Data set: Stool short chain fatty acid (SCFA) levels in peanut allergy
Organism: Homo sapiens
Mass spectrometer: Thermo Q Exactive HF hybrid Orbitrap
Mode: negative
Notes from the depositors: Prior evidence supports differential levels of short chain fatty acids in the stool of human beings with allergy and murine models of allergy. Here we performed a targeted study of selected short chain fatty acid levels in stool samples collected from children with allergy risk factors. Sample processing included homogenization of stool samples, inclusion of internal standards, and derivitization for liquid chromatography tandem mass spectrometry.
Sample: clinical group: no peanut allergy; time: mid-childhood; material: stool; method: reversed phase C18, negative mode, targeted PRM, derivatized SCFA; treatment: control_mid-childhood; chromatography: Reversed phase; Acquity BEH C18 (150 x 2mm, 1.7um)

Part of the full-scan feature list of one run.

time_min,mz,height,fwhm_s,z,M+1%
8.88,426.8474,6.8e3,19,-,-
8.88,491.0859,6.3e3,2,-,-
8.88,242.8741,1.1e4,16,-,-
8.88,177.9045,6.2e3,3,-,-
8.88,168.9478,6.1e3,2,-,-
8.89,267.8474,1.3e4,59,-,-
8.89,288.9140,8.3e3,6,-,-
8.89,437.8478,6.7e3,17,-,-
8.89,449.1222,6.4e3,5,-,-
8.89,231.0867,6.1e3,12,-,-
8.89,337.8884,6.0e3,5,-,-
8.90,159.1014,1.7e4,15,-,-
8.90,165.9294,6.4e3,13,-,-
8.90,356.9403,6.4e3,6,-,-
8.90,341.1784,1.6e4,42,-,-
8.90,191.0703,7.4e3,5,-,-
8.90,460.0854,7.3e3,10,-,-
8.90,377.2176,6.9e3,11,-,-
8.91,174.9149,1.0e4,9,-,-
8.91,154.9892,6.2e3,4,-,-
8.91,439.1401,1.4e4,18,-,-
8.91,159.9806,7.7e3,20,-,-
8.91,285.1339,7.3e3,12,-,-
8.91,387.8755,6.6e3,14,-,-
8.91,234.1574,6.3e3,6,-,-
8.92,200.9853,1.1e4,60,-,-
8.92,372.1561,2.2e4,18,-,-
8.92,181.9728,1.7e4,8,-,-
8.92,315.1436,1.2e4,8,-,-
8.92,181.0153,9.5e3,17,-,-
8.92,239.9343,7.8e3,28,-,-
8.92,295.8812,6.3e3,9,-,-
8.92,324.9420,5.9e3,6,-,-
8.93,313.1111,2.6e4,6,-,-
8.93,182.8989,1.4e4,61,-,-
8.93,178.8142,6.2e3,9,-,-
8.93,219.8618,6.1e3,11,-,-
8.93,459.0796,7.4e3,2,-,-
8.93,384.8838,7.0e3,19,-,-
8.93,257.1753,6.5e3,15,-,-
8.93,299.0952,6.2e3,3,-,-
8.94,425.1611,1.9e4,6,-,-
8.94,255.8214,1.5e4,59,-,-
8.94,297.2433,1.3e4,17,-,-
8.94,176.8161,7.1e3,6,-,-
8.94,398.8859,6.1e3,18,-,-
8.94,201.0758,6.1e3,32,-,-
8.94,373.9044,6.0e3,2,-,-
8.94,155.8728,5.9e3,4,-,-
8.94,182.9204,5.8e3,3,-,-
8.94,433.8359,5.8e3,3,-,-
8.94,402.1178,1.7e4,3,-,-
8.94,361.2016,1.0e4,2,-,-
8.94,209.9181,9.8e3,59,-,-
8.94,199.9387,7.0e3,11,-,-
8.94,207.9752,6.0e3,3,-,-
8.95,324.1718,1.2e4,3,-,-
8.95,181.9308,7.5e3,23,-,-
8.95,309.8559,6.7e3,5,-,-
8.95,214.1067,6.7e3,4,-,-
8.95,371.1164,1.4e4,4,-,-
8.95,365.8883,7.9e3,4,-,-
8.95,318.9515,6.7e3,6,-,-
8.95,240.9102,6.1e3,3,-,-
8.95,200.9971,6.0e3,6,-,-
8.95,314.1683,5.8e3,8,-,-
8.95,215.9257,5.7e3,10,-,-
8.96,305.0978,1.4e4,4,-,-
8.96,330.8985,1.4e4,59,-,-
8.96,403.8778,6.4e3,12,-,-
8.96,362.9019,6.2e3,15,-,-
8.96,299.0807,7.6e3,3,-,-
8.96,209.9204,5.8e3,6,-,-
8.97,180.0291,1.2e4,17,-,-
8.97,373.1321,7.7e3,5,-,-
8.97,403.1002,6.8e3,2,-,-
8.97,238.1135,6.0e3,3,-,-
8.97,362.8745,1.3e4,52,-,-
8.97,214.1440,6.4e3,17,-,-
8.98,325.9005,9.5e3,59,-,-
8.98,259.1546,9.0e3,5,-,-
8.98,219.8446,5.8e3,7,-,-
8.99,273.1703,8.8e3,5,-,-
8.99,182.9204,6.5e3,10,-,-
8.99,477.1170,5.9e3,4,-,-
9.00,170.9842,8.3e3,60,-,-
9.01,261.8918,1.0e4,58,-,-
9.01,318.9516,6.1e3,5,-,-
9.01,385.1322,6.1e3,4,-,-
9.01,409.1297,2.5e4,5,1,21
9.01,170.8321,7.0e3,14,-,-
9.01,187.9408,6.6e3,23,-,-
9.02,212.1000,9.9e3,7,-,-
9.02,268.0757,9.3e3,3,-,-
9.02,313.8800,6.3e3,13,-,-
9.03,247.8895,7.2e3,14,-,-
9.03,444.8904,7.4e3,6,-,-
9.03,229.1438,6.2e3,3,-,-
9.03,379.0828,5.9e3,4,-,-
9.03,310.1558,5.9e3,21,-,-
9.04,235.8607,7.2e3,17,-,-
9.04,312.0988,6.2e3,4,-,-
9.04,275.9056,6.1e3,15,-,-
9.04,263.8889,6.9e3,15,-,-
9.04,357.1545,6.8e3,7,-,-
9.05,328.1300,7.4e3,5,-,-
9.05,197.8070,6.1e3,5,-,-
9.05,169.8325,7.9e3,55,-,-
9.06,327.9733,6.9e3,8,-,-
9.06,349.1085,6.1e3,3,-,-
9.06,271.0641,6.0e3,6,-,-
9.06,268.8679,7.5e3,23,-,-
9.06,168.0291,6.5e3,10,-,-
9.06,167.1065,6.0e3,5,-,-
9.07,234.1574,6.6e3,9,-,-
9.07,389.8910,6.2e3,22,-,-
9.08,425.1611,1.7e4,5,-,-
9.08,293.8843,1.6e4,60,-,-
9.08,212.9100,7.2e3,3,-,-
9.08,337.8884,6.7e3,9,-,-
9.08,424.9110,6.2e3,8,-,-
9.08,233.9462,6.1e3,15,-,-
9.08,174.9962,1.3e4,7,-,-
9.08,297.2437,1.3e4,7,-,-
9.08,344.9784,9.8e3,7,-,-
9.08,464.1164,6.5e3,3,-,-
9.08,164.0453,6.0e3,8,-,-
9.08,209.0116,5.9e3,7,-,-
9.09,189.9201,7.3e3,15,-,-
9.09,299.1594,2.6e4,23,-,-
9.09,299.0952,5.8e3,8,-,-
9.10,259.9089,7.6e3,7,-,-
9.10,437.0974,7.2e3,3,-,-
9.10,254.9051,5.9e3,5,-,-
9.10,470.1422,1.1e4,3,-,-
9.10,426.8473,6.2e3,3,-,-
9.10,162.0184,6.5e3,11,-,-
9.12,442.1474,2.1e4,3,-,-
9.12,242.8742,9.3e3,7,-,-
9.12,280.1304,6.4e3,2,-,-
9.12,227.0529,5.7e3,3,-,-
9.12,261.8504,1.4e4,61,-,-
9.12,259.8157,6.6e3,4,-,-
9.12,399.9191,6.5e3,8,-,-
9.12,328.1829,6.2e3,5,-,-
9.12,265.9101,5.7e3,10,-,-
9.13,173.9766,2.7e4,3,-,-
9.13,323.9087,1.9e4,62,-,-
9.13,190.8873,5.8e3,3,-,-
9.13,283.1336,1.6e4,3,-,-
9.13,393.0985,8.6e3,3,-,-
9.13,382.1381,6.0e3,2,-,-
9.13,219.8618,5.9e3,4,-,-
9.14,312.9348,6.2e3,4,-,-
9.14,274.9598,7.7e3,12,-,-
9.14,449.1222,7.7e3,4,-,-
9.15,322.8862,1.3e4,59,-,-
9.15,222.0512,1.1e4,3,-,-
9.15,180.9289,9.2e3,24,-,-
9.15,243.1473,8.2e3,3,-,-
9.15,254.9051,6.5e3,5,-,-
9.15,307.1494,6.2e3,2,-,-
9.15,379.1191,1.6e4,7,-,-
9.15,362.8746,1.1e4,9,-,-
9.15,393.8931,6.5e3,1,-,-
9.15,344.1249,6.5e3,1,-,-
9.15,197.9221,5.8e3,2,-,-
9.15,197.8070,5.7e3,4,-,-
9.16,443.0951,1.5e4,3,-,-
9.16,371.1891,6.3e3,5,-,-
9.16,285.1161,2.4e4,4,-,-
9.16,183.0264,6.2e3,3,-,-
9.17,415.1367,2.3e4,3,-,-
9.17,320.8902,1.8e4,62,-,-
9.17,478.1322,9.5e3,3,-,-
9.17,451.1132,7.4e3,3,-,-
9.17,160.8408,6.5e3,5,-,-
9.17,231.0867,6.3e3,1,-,-
9.18,160.9142,1.3e4,38,-,-
9.18,488.0803,8.7e3,27,-,-
9.18,191.0703,7.0e3,8,-,-
9.18,339.1629,6.6e3,36,-,-
9.18,329.1599,6.2e3,3,-,-
9.18,201.9051,1.5e4,62,-,-
9.18,319.8885,6.8e3,6,-,-
9.18,219.8446,6.5e3,4,-,-
9.18,387.1478,6.3e3,12,-,-
9.18,237.1097,6.1e3,2,-,-
9.18,310.8615,6.1e3,17,-,-
9.18,332.9943,9.8e3,2,-,-
9.18,339.9081,8.1e3,2,-,-
9.18,297.0645,6.0e3,1,-,-
9.19,237.1006,1.2e4,4,-,-
9.19,325.1474,7.5e3,25,-,-
9.19,282.1091,6.9e3,2,-,-
9.19,323.1681,6.7e3,9,-,-
9.19,352.9115,5.8e3,2,-,-
9.19,382.1301,2.2e4,28,-,-
9.19,461.1586,1.6e4,12,-,-
9.19,269.0848,1.5e4,7,-,-
9.19,176.8830,1.3e4,21,-,-
9.19,304.0910,8.7e3,1,-,-
9.19,334.9920,7.5e3,2,-,-
9.19,171.1015,7.3e3,4,-,-
9.19,173.0444,7.1e3,4,-,-
9.19,428.1136,6.9e3,6,-,-
9.19,185.1172,6.5e3,4,-,-
9.20,297.2438,1.7e4,7,-,-
9.20,328.1301,8.7e3,4,-,-
9.20,472.2195,6.7e3,2,-,-
9.20,398.8859,6.5e3,8,-,-
9.20,229.1438,6.2e3,8,-,-
9.20,313.8801,6.0e3,4,-,-
9.20,357.1081,1.9e4,30,-,-
9.20,454.2090,1.1e4,2,-,-
9.20,285.1703,9.3e3,8,-,-
9.20,233.9174,7.3e3,4,-,-
9.20,411.8930,7.0e3,18,-,-
9.20,203.0554,6.8e3,5,-,-
9.20,168.9478,6.3e3,2,-,-
9.21,327.1908,1.3e4,6,-,-
9.21,417.0481,1.8e4,3,-,-
9.22,367.1356,1.7e4,7,-,-
9.22,314.8734,1.3e4,50,-,-
9.22,235.9899,9.2e3,6,-,-
9.22,159.9806,7.2e3,16,-,-
9.23,392.1823,2.7e4,2,-,-
9.23,335.1470,2.1e4,5,-,-
9.23,299.1316,1.1e4,5,-,-
9.23,317.9507,2.1e4,4,-,-
9.24,325.0861,2.6e4,5,-,-
9.24,329.1215,1.5e4,5,-,-
9.25,283.2188,2.0e4,3,-,-
9.26,375.1181,2.6e4,4,-,-
9.26,321.1757,2.3e4,4,-,-
9.26,224.9984,1.9e4,10,-,-
9.27,298.1514,2.4e4,2,-,-
9.27,297.0606,2.1e4,31,-,-
9.27,283.0488,2.1e4,4,-,-
9.27,299.1587,2.6e4,4,-,-
9.27,200.9323,2.1e4,4,-,-
9.28,300.9311,2.6e4,1,-,-
9.28,342.1304,2.7e4,5,-,-
9.28,326.9030,2.3e4,1,-,-
9.28,367.1356,2.1e4,5,-,-
9.28,199.0577,1.8e4,2,-,-
9.28,181.9460,1.5e4,13,-,-
9.28,443.8647,1.5e4,19,-,-
9.29,358.1467,2.6e4,2,-,-
9.29,278.1177,2.5e4,2,-,-
9.29,226.1098,2.1e4,14,-,-
9.29,341.1599,2.1e4,11,-,-
9.29,174.9135,1.9e4,9,-,-
9.29,335.8904,1.7e4,13,-,-
9.29,201.1123,1.6e4,12,-,-
9.29,255.9213,2.5e4,13,-,-
9.29,241.1347,2.6e4,2,-,-
9.29,226.9171,2.2e4,3,-,-
9.29,385.0898,2.0e4,3,-,-
9.29,224.8822,1.5e4,3,-,-
9.29,358.1406,1.3e4,4,-,-
9.29,294.9843,1.1e4,5,-,-
9.30,241.8818,1.1e4,11,-,-
9.30,152.0340,1.0e4,12,-,-
9.30,168.0290,1.8e4,13,-,-
9.30,246.9356,1.8e4,11,-,-
9.30,208.0606,1.1e4,11,-,-
9.30,209.9181,9.0e3,3,-,-
9.30,400.9086,8.6e3,6,-,-
9.30,385.1321,7.7e3,7,-,-
9.30,229.1438,7.2e3,2,-,-
9.31,271.9206,2.4e4,86,-,-
9.31,265.8504,2.0e4,12,-,-
9.31,160.9142,1.6e4,5,-,-
9.31,279.0845,1.4e4,4,-,-
9.31,297.1164,1.3e4,3,-,-
9.31,190.9462,1.1e4,11,-,-
9.31,356.9234,1.1e4,9,-,-
9.31,277.8761,1.1e4,12,-,-
9.31,159.9807,9.2e3,1,-,-
9.31,283.9128,9.2e3,11,-,-
9.31,196.9429,9.0e3,11,-,-
9.31,176.8161,7.9e3,1,-,-
9.31,290.9027,7.5e3,1,-,-
9.31,174.9975,6.0e3,2,-,-
9.31,237.1005,1.5e4,3,-,-
9.31,201.1486,1.2e4,2,-,-
9.31,210.9827,7.9e3,4,-,-
9.31,428.1134,7.9e3,9,-,-
9.31,459.8836,7.6e3,4,-,-
9.31,254.9051,6.7e3,5,-,-
9.32,241.8914,1.8e4,12,-,-
9.32,230.8992,1.7e4,13,-,-
9.32,249.9042,1.3e4,12,-,-
9.32,282.1090,1.1e4,2,-,-
9.32,286.9077,9.2e3,2,-,-
9.32,365.8884,9.1e3,3,-,-
9.32,344.1249,8.6e3,10,-,-
9.32,218.9335,7.3e3,11,-,-
9.32,361.8716,2.3e4,12,-,-
9.32,222.9149,1.7e4,13,-,-
9.32,383.1107,1.2e4,4,-,-
9.32,361.1288,1.1e4,4,-,-
9.32,388.8906,9.8e3,5,-,-
9.32,384.8840,8.0e3,3,-,-
9.32,316.8962,8.0e3,2,-,-
9.32,430.8598,7.8e3,11,-,-
9.32,369.1735,7.2e3,4,-,-
9.32,345.8636,6.0e3,2,-,-
9.32,297.2466,6.0e3,2,-,-
9.33,392.1823,1.9e4,3,-,-
9.33,252.9960,1.1e4,11,-,-
9.33,433.0929,9.7e3,1,-,-
9.33,411.1453,8.9e3,11,-,-
9.33,398.8858,7.6e3,10,-,-
9.33,203.0554,6.6e3,2,-,-
9.33,332.9941,1.0e4,2,-,-
9.33,334.9920,8.8e3,2,-,-
9.33,339.1629,9.3e3,10,-,-
9.33,420.9062,5.7e3,4,-,-
9.34,423.0986,1.9e4,23,-,-
9.34,273.1703,1.8e4,3,-,-
9.34,261.8504,1.5e4,12,-,-
9.34,361.2016,1.5e4,3,-,-
9.34,359.8704,1.2e4,12,-,-
9.34,297.9000,1.0e4,11,-,-
9.34,308.1247,8.7e3,2,-,-
9.34,292.9864,7.9e3,6,-,-
9.34,325.9005,7.8e3,10,-,-
9.34,310.8615,6.0e3,3,-,-
9.34,370.8859,1.7e4,13,-,-
9.34,320.9032,9.6e3,5,-,-
9.34,444.8903,7.4e3,11,-,-
9.34,275.9054,6.2e3,2,-,-
9.34,451.1296,5.9e3,2,-,-
9.34,381.1140,5.8e3,4,-,-
9.35,267.8475,1.2e4,11,-,-
9.35,263.8888,8.3e3,9,-,-
9.35,271.1547,1.5e4,4,-,-
9.35,250.1442,9.7e3,11,-,-
9.35,328.1299,5.8e3,6,-,-
9.36,329.1423,1.2e4,11,-,-
9.36,417.1115,8.1e3,6,-,-
9.36,426.8475,6.2e3,3,-,-
9.37,300.1514,2.5e4,13,-,-
9.37,181.0149,8.8e3,12,-,-
9.37,360.8573,7.9e3,11,-,-
9.37,425.1249,7.5e3,5,-,-
9.37,297.2425,2.0e4,13,-,-
9.37,215.9293,1.5e4,3,-,-
9.37,257.8185,1.4e4,11,-,-
9.38,162.0184,8.9e3,7,-,-
9.38,426.1645,8.7e3,3,-,-
9.38,342.9468,7.7e3,10,-,-
9.38,217.9273,1.5e4,3,-,-
9.38,371.1891,1.1e4,9,-,-
9.38,493.1483,9.9e3,3,-,-
9.38,315.1436,8.5e3,10,-,-
9.38,186.1125,6.3e3,3,-,-
9.38,153.8673,6.0e3,3,-,-
9.38,402.8981,5.9e3,5,-,-
9.38,156.0654,7.5e3,3,-,-
9.38,187.8725,7.0e3,9,-,-
9.38,459.8837,6.4e3,6,-,-
9.38,314.9234,6.2e3,3,-,-
9.39,247.9230,1.2e4,12,-,-
9.39,356.1145,1.1e4,11,-,-
9.39,235.9894,7.5e3,11,-,-
9.39,245.1024,5.8e3,7,-,-
9.39,174.9152,8.4e3,2,-,-
9.39,390.8737,8.1e3,7,-,-
9.39,325.8615,8.1e3,11,-,-
9.39,249.9340,6.4e3,3,-,-
9.40,262.9112,2.6e4,12,-,-
9.40,467.0537,1.2e4,3,-,-
9.40,477.0099,1.1e4,3,-,-
9.40,389.0377,7.9e3,1,-,-
9.40,403.8777,7.5e3,5,-,-
9.40,395.0715,6.6e3,1,-,-
9.40,187.1329,5.8e3,3,-,-
9.40,332.0762,2.2e4,3,-,-
9.40,461.0369,9.1e3,2,-,-
9.40,425.0955,8.2e3,11,-,-
9.40,325.2869,8.2e3,9,-,-
9.40,429.0557,7.6e3,1,-,-
9.40,316.8962,7.4e3,7,-,-
9.40,285.1702,7.4e3,4,-,-
9.40,340.2026,7.2e3,5,-,-
9.40,212.9100,6.1e3,3,-,-
9.41,435.0429,1.5e4,3,-,-
9.41,449.0147,1.2e4,3,-,-
9.41,196.9209,8.0e3,10,-,-
9.41,231.0868,6.8e3,7,-,-
9.41,213.0218,1.0e4,11,-,-
9.41,339.9077,9.8e3,6,-,-
9.41,197.9221,6.2e3,5,-,-
9.42,219.9492,7.8e3,8,-,-
9.43,329.8378,9.8e3,9,-,-
9.43,274.9598,6.3e3,8,-,-
9.43,439.1401,1.9e4,5,-,-
